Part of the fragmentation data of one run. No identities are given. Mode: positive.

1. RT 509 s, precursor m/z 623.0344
```text
331.9545 → 277
393.9716 → 325
413.9787 → 253
415.9721 → 201
455.9856 → 282
475.9962 → 364
477.9886 → 447
540.0063 → 855
558.0181 → 328
623.0310 → 999
```

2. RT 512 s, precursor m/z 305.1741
```text
305.1729 → 999
```

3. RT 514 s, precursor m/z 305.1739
```text
305.1731 → 999
```

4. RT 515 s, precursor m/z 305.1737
```text
305.1729 → 999
```

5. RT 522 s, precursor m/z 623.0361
```text
331.9537 → 251
351.9608 → 203
393.9718 → 397
413.9775 → 205
455.9884 → 244
475.9933 → 255
477.9892 → 378
540.0074 → 814
558.0167 → 226
623.0316 → 999
```

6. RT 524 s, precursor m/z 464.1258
```text
136.0621 → 627
148.0624 → 355
199.0251 → 206
204.1248 → 999
205.1277 → 119
211.9964 → 101
227.0196 → 107
245.9853 → 75
261.0077 → 232
464.1247 → 67
```

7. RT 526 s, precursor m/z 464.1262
```text
136.0621 → 632
148.0621 → 342
199.0250 → 217
204.1244 → 999
205.1274 → 120
211.9968 → 100
227.0194 → 141
245.9844 → 81
261.0081 → 215
464.1239 → 73
```

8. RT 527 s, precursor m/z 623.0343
```text
331.9550 → 249
393.9703 → 376
413.9774 → 234
415.9724 → 208
455.9853 → 177
475.9937 → 269
477.9899 → 344
540.0068 → 750
558.0151 → 312
623.0306 → 999
```

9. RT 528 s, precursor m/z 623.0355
```text
331.9543 → 255
393.9703 → 472
413.9768 → 282
415.9747 → 198
455.9895 → 248
475.9915 → 240
477.9890 → 353
540.0069 → 698
558.0175 → 299
623.0312 → 999
```

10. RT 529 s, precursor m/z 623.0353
```text
331.9545 → 223
393.9709 → 389
413.9762 → 196
415.9739 → 206
455.9875 → 255
475.9942 → 290
477.9906 → 402
540.0076 → 732
558.0163 → 249
623.0317 → 999
```

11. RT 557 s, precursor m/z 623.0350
```text
393.9709 → 319
413.9787 → 204
415.9721 → 170
455.9871 → 219
475.9947 → 278
477.9912 → 357
540.0068 → 702
558.0169 → 226
621.4187 → 999
623.0319 → 935
```

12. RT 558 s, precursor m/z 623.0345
```text
331.9537 → 256
393.9724 → 375
413.9773 → 248
455.9888 → 306
475.9934 → 286
477.9892 → 353
540.0072 → 738
558.0172 → 246
621.4172 → 897
623.0319 → 999
```

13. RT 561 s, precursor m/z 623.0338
```text
331.9542 → 292
393.9713 → 426
413.9768 → 208
455.9880 → 266
475.9948 → 267
477.9914 → 397
540.0081 → 790
558.0184 → 256
621.4195 → 451
623.0311 → 999
```

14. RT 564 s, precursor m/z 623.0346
```text
331.9539 → 188
393.9711 → 398
413.9782 → 230
455.9879 → 250
475.9961 → 278
477.9901 → 398
540.0067 → 750
558.0176 → 202
621.4170 → 275
623.0325 → 999
```

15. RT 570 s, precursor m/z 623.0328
```text
331.9529 → 187
393.9712 → 379
413.9769 → 185
415.9713 → 172
455.9866 → 215
475.9919 → 246
477.9891 → 338
540.0057 → 673
558.0140 → 251
623.0312 → 999
```

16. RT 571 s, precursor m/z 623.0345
```text
331.9542 → 294
351.9594 → 196
393.9712 → 455
413.9763 → 241
455.9873 → 327
475.9945 → 379
477.9889 → 423
540.0056 → 824
558.0171 → 276
623.0312 → 999
```

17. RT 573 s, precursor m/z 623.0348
```text
331.9546 → 280
393.9703 → 391
413.9767 → 240
415.9734 → 198
455.9860 → 260
475.9932 → 283
477.9887 → 364
540.0045 → 817
558.0161 → 311
623.0324 → 999
```

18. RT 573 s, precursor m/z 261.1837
```text
199.0237 → 14
261.1825 → 999
```

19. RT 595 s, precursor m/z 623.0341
```text
331.9545 → 203
351.9617 → 196
393.9726 → 358
415.9703 → 186
455.9883 → 219
475.9947 → 271
477.9898 → 341
540.0054 → 761
558.0167 → 282
623.0305 → 999
```

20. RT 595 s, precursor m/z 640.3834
```text
154.0872 → 65
171.1134 → 100
172.0969 → 162
189.1237 → 999
190.1270 → 79
203.1388 → 66
240.1353 → 42
258.1454 → 128
640.3779 → 262
```

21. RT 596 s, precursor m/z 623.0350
```text
331.9546 → 210
351.9597 → 181
393.9709 → 400
413.9753 → 253
455.9877 → 236
475.9930 → 219
477.9888 → 314
540.0059 → 665
558.0164 → 243
623.0310 → 999
```

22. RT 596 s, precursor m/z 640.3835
```text
72.0807 → 47
154.0865 → 67
171.1135 → 114
172.0969 → 170
189.1237 → 999
190.1268 → 91
203.1402 → 40
240.1358 → 63
258.1451 → 103
640.3795 → 244
```

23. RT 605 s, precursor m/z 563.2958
```text
331.0023 → 54
370.2359 → 44
398.2312 → 76
459.2843 → 62
487.2812 → 108
563.2933 → 999
```

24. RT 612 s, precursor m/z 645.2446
```text
169.1341 → 201
197.1287 → 443
199.0248 → 317
211.9958 → 90
227.0196 → 320
261.0074 → 999
262.0096 → 130
385.2444 → 577
386.2468 → 144
645.2448 → 141
```

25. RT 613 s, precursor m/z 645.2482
```text
169.1338 → 221
197.1286 → 401
199.0249 → 297
227.0200 → 305
261.0075 → 999
262.0107 → 102
263.0038 → 111
385.2446 → 525
386.2477 → 112
645.2451 → 139
```

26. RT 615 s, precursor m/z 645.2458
```text
169.1332 → 230
197.1287 → 398
199.0251 → 349
227.0199 → 310
261.0074 → 999
262.0111 → 106
263.0033 → 101
385.2448 → 574
386.2479 → 106
645.2438 → 150
```

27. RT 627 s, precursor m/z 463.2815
```text
74.0603 → 218
147.0769 → 220
280.2285 → 115
351.2247 → 255
377.2408 → 185
395.2523 → 999
422.2628 → 124
438.2284 → 129
448.2761 → 128
463.2801 → 756
```

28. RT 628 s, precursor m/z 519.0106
```text
199.0252 → 273
211.9964 → 108
227.0194 → 212
245.9830 → 128
261.0075 → 999
262.0105 → 110
263.0049 → 86
331.0119 → 42
409.9787 → 117
471.0049 → 112
```

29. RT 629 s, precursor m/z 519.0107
```text
199.0246 → 342
211.9964 → 158
213.0034 → 57
227.0199 → 273
245.9833 → 116
261.0074 → 999
262.0099 → 131
263.0038 → 81
409.9774 → 103
471.0048 → 105
```

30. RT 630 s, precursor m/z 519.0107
```text
199.0248 → 327
211.9962 → 161
213.0033 → 51
227.0194 → 258
245.9834 → 127
261.0073 → 999
262.0104 → 110
263.0031 → 82
409.9771 → 102
471.0050 → 82
```

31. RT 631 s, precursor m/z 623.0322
```text
331.9529 → 261
393.9713 → 349
413.9769 → 249
415.9736 → 243
455.9858 → 238
475.9931 → 234
477.9891 → 364
540.0059 → 783
558.0144 → 240
623.0306 → 999
```

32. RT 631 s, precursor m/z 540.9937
```text
280.9919 → 620
281.9949 → 57
282.9890 → 999
283.9927 → 116
284.9858 → 61
540.9903 → 457
```

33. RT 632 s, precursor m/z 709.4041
```text
139.0503 → 42
172.0966 → 70
189.1235 → 999
190.1270 → 85
258.1451 → 322
259.1481 → 40
709.3993 → 120
```

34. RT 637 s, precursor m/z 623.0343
```text
331.9538 → 268
351.9593 → 215
393.9698 → 422
413.9790 → 195
455.9865 → 246
475.9940 → 257
477.9907 → 381
540.0066 → 629
558.0199 → 256
623.0319 → 999
```

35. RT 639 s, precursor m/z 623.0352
```text
331.9541 → 188
393.9728 → 352
413.9772 → 206
415.9730 → 181
455.9878 → 264
475.9949 → 332
477.9907 → 422
540.0057 → 666
558.0187 → 195
623.0319 → 999
```

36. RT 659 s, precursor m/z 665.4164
```text
70.0293 → 46
128.1072 → 84
139.0502 → 62
145.1335 → 999
146.1364 → 138
214.1556 → 428
215.1591 → 68
266.1508 → 48
663.4284 → 80
665.4152 → 194
```

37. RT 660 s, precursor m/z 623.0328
```text
261.0065 → 239
393.9703 → 316
413.9786 → 260
415.9725 → 223
455.9868 → 278
475.9937 → 249
477.9892 → 413
540.0067 → 677
558.0164 → 250
623.0309 → 999
```

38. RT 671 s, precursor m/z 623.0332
```text
331.9538 → 206
393.9710 → 410
413.9765 → 223
415.9725 → 265
455.9874 → 206
475.9945 → 230
477.9913 → 376
540.0068 → 686
558.0176 → 229
623.0316 → 999
```

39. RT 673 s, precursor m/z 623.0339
```text
331.9537 → 181
393.9708 → 409
413.9766 → 196
415.9742 → 218
455.9876 → 231
475.9948 → 264
477.9900 → 369
540.0068 → 640
558.0161 → 274
623.0309 → 999
```

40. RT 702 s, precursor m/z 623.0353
```text
331.9532 → 263
393.9700 → 414
413.9771 → 240
415.9719 → 284
455.9878 → 331
475.9937 → 307
477.9894 → 419
540.0055 → 716
558.0159 → 324
623.0322 → 999
```

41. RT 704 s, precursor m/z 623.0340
```text
289.9425 → 211
393.9713 → 337
413.9783 → 264
415.9743 → 232
455.9889 → 240
475.9933 → 405
477.9900 → 494
540.0060 → 894
558.0160 → 246
623.0305 → 999
```

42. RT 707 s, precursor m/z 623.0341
```text
331.9531 → 218
393.9706 → 338
413.9768 → 189
415.9742 → 204
455.9885 → 201
475.9944 → 272
477.9912 → 405
540.0065 → 727
558.0162 → 260
623.0308 → 999
```

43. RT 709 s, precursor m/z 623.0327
```text
331.9556 → 249
393.9718 → 356
413.9764 → 218
415.9706 → 193
455.9872 → 303
475.9943 → 257
477.9889 → 360
540.0052 → 697
558.0165 → 328
623.0309 → 999
```

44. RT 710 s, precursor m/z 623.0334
```text
331.9546 → 222
351.9610 → 212
393.9705 → 457
413.9768 → 263
455.9886 → 266
475.9919 → 311
477.9908 → 403
540.0071 → 814
558.0195 → 299
623.0316 → 999
```

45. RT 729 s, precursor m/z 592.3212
```text
89.0591 → 40
105.0695 → 137
592.3204 → 999
```

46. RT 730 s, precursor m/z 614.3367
```text
89.0592 → 44
105.0697 → 99
614.3339 → 999
```

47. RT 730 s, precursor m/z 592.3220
```text
89.0601 → 44
105.0701 → 162
592.3196 → 999
```

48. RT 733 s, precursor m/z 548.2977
```text
89.0594 → 36
105.0699 → 357
106.0729 → 48
133.0861 → 47
548.2953 → 999
```

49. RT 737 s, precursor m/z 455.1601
```text
119.0856 → 76
135.0806 → 51
455.1583 → 999
```

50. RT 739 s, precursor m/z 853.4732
```text
419.1842 → 80
420.1851 → 33
421.3399 → 173
422.3430 → 39
853.4688 → 999
```

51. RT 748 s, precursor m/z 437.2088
```text
195.0139 → 191
204.9809 → 138
222.9915 → 139
261.0442 → 216
279.0545 → 256
279.1057 → 155
297.0641 → 213
298.1322 → 233
307.1374 → 454
437.2080 → 999
```

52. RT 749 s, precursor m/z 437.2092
```text
195.0125 → 262
204.9809 → 195
217.0533 → 146
261.0433 → 347
279.0545 → 224
279.1071 → 210
297.0641 → 277
298.1328 → 284
307.1379 → 655
437.2085 → 999
```

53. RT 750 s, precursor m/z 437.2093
```text
195.0133 → 339
204.9806 → 264
217.0538 → 214
235.0642 → 206
261.0436 → 494
279.0538 → 342
297.0645 → 421
298.1328 → 314
307.1382 → 601
437.2073 → 999
```

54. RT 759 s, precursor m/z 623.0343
```text
289.9443 → 165
331.9533 → 164
345.2396 → 344
393.9714 → 313
455.9872 → 207
475.9932 → 242
477.9914 → 310
540.0069 → 676
558.0145 → 225
623.0308 → 999
```

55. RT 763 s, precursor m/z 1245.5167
```text
1245.5122 → 999
```

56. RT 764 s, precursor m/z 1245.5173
```text
1245.5129 → 999
```

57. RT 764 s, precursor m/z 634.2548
```text
195.0624 → 76
213.0728 → 51
281.1008 → 187
367.1383 → 127
453.1737 → 84
631.7455 → 127
632.2449 → 86
634.2519 → 999
```

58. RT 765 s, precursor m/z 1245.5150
```text
1245.5135 → 999
```

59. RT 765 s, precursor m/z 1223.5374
```text
69.0333 → 150
155.0701 → 999
156.0734 → 66
173.0809 → 57
241.1077 → 239
259.1180 → 84
327.1452 → 54
345.1555 → 54
1223.5343 → 133
```

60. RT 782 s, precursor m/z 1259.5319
```text
1259.5277 → 999
```

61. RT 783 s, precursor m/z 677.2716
```text
195.0632 → 62
213.0726 → 29
281.1003 → 190
299.1109 → 52
367.1390 → 136
385.1476 → 39
453.1710 → 70
539.2101 → 52
674.7633 → 91
677.2696 → 999
```

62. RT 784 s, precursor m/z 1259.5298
```text
1259.5273 → 999
```

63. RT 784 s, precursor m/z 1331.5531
```text
1331.5492 → 999
```

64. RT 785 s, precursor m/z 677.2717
```text
195.0639 → 49
281.0992 → 203
299.1109 → 61
367.1364 → 136
453.1722 → 83
539.2104 → 74
625.2466 → 52
674.7629 → 84
675.2637 → 52
677.2689 → 999
```

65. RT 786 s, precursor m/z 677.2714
```text
195.0620 → 52
281.0995 → 146
299.1105 → 65
367.1362 → 147
453.1724 → 79
539.2105 → 65
625.2455 → 51
674.7600 → 99
675.2610 → 44
677.2695 → 999
```

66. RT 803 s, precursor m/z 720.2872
```text
155.0692 → 33
195.0634 → 39
281.1004 → 107
299.1097 → 56
367.1372 → 97
453.1742 → 60
625.2465 → 42
717.7825 → 103
718.2812 → 33
720.2875 → 999
```

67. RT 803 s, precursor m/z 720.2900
```text
195.0620 → 38
281.1008 → 107
299.1094 → 69
367.1361 → 127
385.1475 → 52
453.1746 → 64
625.2468 → 46
717.7828 → 84
718.2798 → 62
720.2868 → 999
```

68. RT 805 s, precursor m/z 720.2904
```text
195.0643 → 40
281.0995 → 175
299.1100 → 72
367.1374 → 140
453.1740 → 92
539.2104 → 51
625.2468 → 45
717.7820 → 118
718.2832 → 44
720.2869 → 999
```

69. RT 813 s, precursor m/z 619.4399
```text
105.0712 → 55
475.9940 → 40
477.9884 → 47
540.0069 → 87
558.0173 → 48
619.4377 → 999
```

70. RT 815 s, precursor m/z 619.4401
```text
105.0695 → 24
301.1407 → 47
393.9716 → 40
475.9970 → 35
477.9894 → 44
540.0052 → 74
619.4385 → 999
```

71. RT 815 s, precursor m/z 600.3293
```text
89.0602 → 43
105.0695 → 111
600.3260 → 999
```

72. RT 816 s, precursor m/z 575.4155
```text
105.0702 → 80
301.1410 → 38
575.4121 → 999
```

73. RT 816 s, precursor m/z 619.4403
```text
105.0707 → 36
301.1428 → 49
393.9741 → 30
477.9877 → 33
540.0058 → 66
619.4387 → 999
```

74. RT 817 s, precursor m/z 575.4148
```text
105.0709 → 46
301.1399 → 39
575.4127 → 999
```

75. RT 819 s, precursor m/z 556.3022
```text
89.0591 → 51
105.0697 → 225
556.2996 → 999
```

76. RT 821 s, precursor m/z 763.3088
```text
281.1010 → 71
299.1104 → 38
367.1381 → 81
385.1480 → 47
453.1735 → 52
539.2090 → 34
760.2952 → 60
760.8018 → 97
761.3004 → 54
763.3067 → 999
```

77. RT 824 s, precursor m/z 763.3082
```text
281.1000 → 98
299.1107 → 39
367.1364 → 107
385.1479 → 35
453.1755 → 65
539.2096 → 40
760.2991 → 61
760.7969 → 89
761.3000 → 55
763.3053 → 999
```

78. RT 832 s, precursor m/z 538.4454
```text
351.3243 → 313
352.3253 → 50
377.3386 → 529
378.3421 → 135
417.3704 → 372
418.3752 → 91
473.4318 → 49
491.4449 → 155
538.4426 → 999
```

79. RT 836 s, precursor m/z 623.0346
```text
331.9539 → 226
351.9607 → 203
393.9716 → 349
413.9799 → 208
455.9857 → 209
475.9940 → 312
477.9898 → 351
540.0058 → 696
558.0187 → 260
623.0323 → 999
```

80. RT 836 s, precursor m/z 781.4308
```text
155.0671 → 44
781.4265 → 999
```

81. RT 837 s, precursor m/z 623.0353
```text
125.9919 → 200
331.9541 → 320
393.9702 → 366
413.9777 → 276
415.9708 → 214
455.9858 → 279
475.9940 → 254
477.9890 → 381
540.0059 → 735
623.0294 → 999
```

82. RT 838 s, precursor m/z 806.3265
```text
105.0697 → 30
155.0711 → 32
281.0994 → 49
299.1106 → 31
367.1350 → 65
453.1724 → 44
803.3176 → 37
803.8171 → 98
806.3249 → 999
```

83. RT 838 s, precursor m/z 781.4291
```text
69.0330 → 62
155.0704 → 128
243.1201 → 47
781.4277 → 999
```

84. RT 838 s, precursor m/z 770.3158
```text
367.1370 → 53
767.3026 → 58
767.8071 → 78
770.3142 → 999
```

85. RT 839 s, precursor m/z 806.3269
```text
155.0704 → 42
281.0997 → 88
299.1108 → 57
367.1375 → 107
385.1469 → 60
453.1748 → 84
539.2093 → 41
803.3181 → 48
803.8182 → 81
806.3230 → 999
```

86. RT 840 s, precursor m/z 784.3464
```text
69.0333 → 261
155.0703 → 999
156.0737 → 112
173.0815 → 98
241.1069 → 180
259.1181 → 115
327.1449 → 59
345.1535 → 100
781.4266 → 230
782.4306 → 251
```

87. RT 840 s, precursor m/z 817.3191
```text
281.0992 → 65
303.0811 → 120
389.1181 → 152
475.1563 → 61
774.2957 → 77
774.7985 → 90
814.3076 → 69
814.8098 → 96
815.3115 → 100
817.3134 → 999
```

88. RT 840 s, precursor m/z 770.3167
```text
281.0997 → 64
299.1102 → 42
367.1341 → 57
767.3090 → 64
767.8047 → 76
770.3129 → 999
```

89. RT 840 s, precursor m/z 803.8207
```text
69.0333 → 253
155.0701 → 507
281.1005 → 284
367.1370 → 381
385.1469 → 252
401.1127 → 193
453.1726 → 269
539.2087 → 229
625.2435 → 195
803.8173 → 999
```

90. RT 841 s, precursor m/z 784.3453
```text
69.0332 → 256
155.0701 → 999
156.0733 → 85
173.0806 → 115
241.1076 → 181
259.1179 → 137
345.1539 → 90
431.1912 → 58
781.4262 → 168
782.4285 → 185
```

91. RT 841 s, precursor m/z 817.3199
```text
303.0807 → 91
389.1172 → 140
475.1520 → 64
731.2767 → 56
774.2969 → 78
774.7972 → 70
814.3088 → 69
814.8076 → 99
815.3124 → 70
817.3139 → 999
```

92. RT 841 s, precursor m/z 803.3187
```text
69.0333 → 292
87.0436 → 136
155.0703 → 457
281.0996 → 154
367.1349 → 158
383.1019 → 92
385.1462 → 120
401.1118 → 150
453.1736 → 146
803.3137 → 999
```

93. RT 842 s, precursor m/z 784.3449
```text
69.0336 → 270
155.0703 → 999
156.0736 → 86
173.0812 → 113
241.1075 → 162
259.1176 → 116
327.1437 → 47
345.1540 → 79
781.4273 → 129
782.4312 → 144
```

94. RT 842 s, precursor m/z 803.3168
```text
69.0332 → 223
155.0699 → 355
281.0977 → 103
367.1359 → 193
383.1028 → 112
401.1127 → 130
453.1748 → 112
469.1402 → 102
711.2800 → 108
803.3148 → 999
```

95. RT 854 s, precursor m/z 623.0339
```text
289.9438 → 300
331.9524 → 348
393.9710 → 451
415.9718 → 263
455.9879 → 280
475.9927 → 299
477.9888 → 436
540.0075 → 840
558.0184 → 379
623.0301 → 999
```

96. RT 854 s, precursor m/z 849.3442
```text
155.0699 → 27
281.1002 → 37
367.1376 → 54
385.1475 → 30
453.1747 → 43
539.2115 → 22
846.3320 → 32
846.8382 → 53
847.3368 → 33
849.3422 → 999
```

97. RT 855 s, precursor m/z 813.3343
```text
155.0703 → 31
281.1000 → 38
385.1443 → 29
810.3269 → 46
810.8250 → 62
811.3232 → 49
813.3318 → 999
```

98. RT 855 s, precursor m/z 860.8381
```text
303.0807 → 76
367.1339 → 60
389.1187 → 171
475.1549 → 75
561.1909 → 58
774.2936 → 56
817.3118 → 72
857.8273 → 67
858.3284 → 85
860.8345 → 999
```

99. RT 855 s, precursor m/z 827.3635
```text
69.0336 → 235
155.0703 → 999
156.0738 → 100
173.0811 → 144
241.1068 → 204
259.1171 → 120
345.1541 → 100
431.1908 → 71
824.3203 → 89
824.8266 → 89
```

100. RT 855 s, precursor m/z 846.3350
```text
69.0333 → 212
155.0704 → 604
281.0998 → 123
367.1359 → 243
385.1464 → 150
401.1133 → 148
453.1730 → 167
469.1391 → 136
487.1482 → 121
846.3338 → 999
```

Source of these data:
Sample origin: Burkholderia cenocepacia
Instrument: impact II
Method: positive mode, impact II
Medium: synthetic CF sputum medium (SCFM2)
Strain: J2315
Genotype: wild type
Study: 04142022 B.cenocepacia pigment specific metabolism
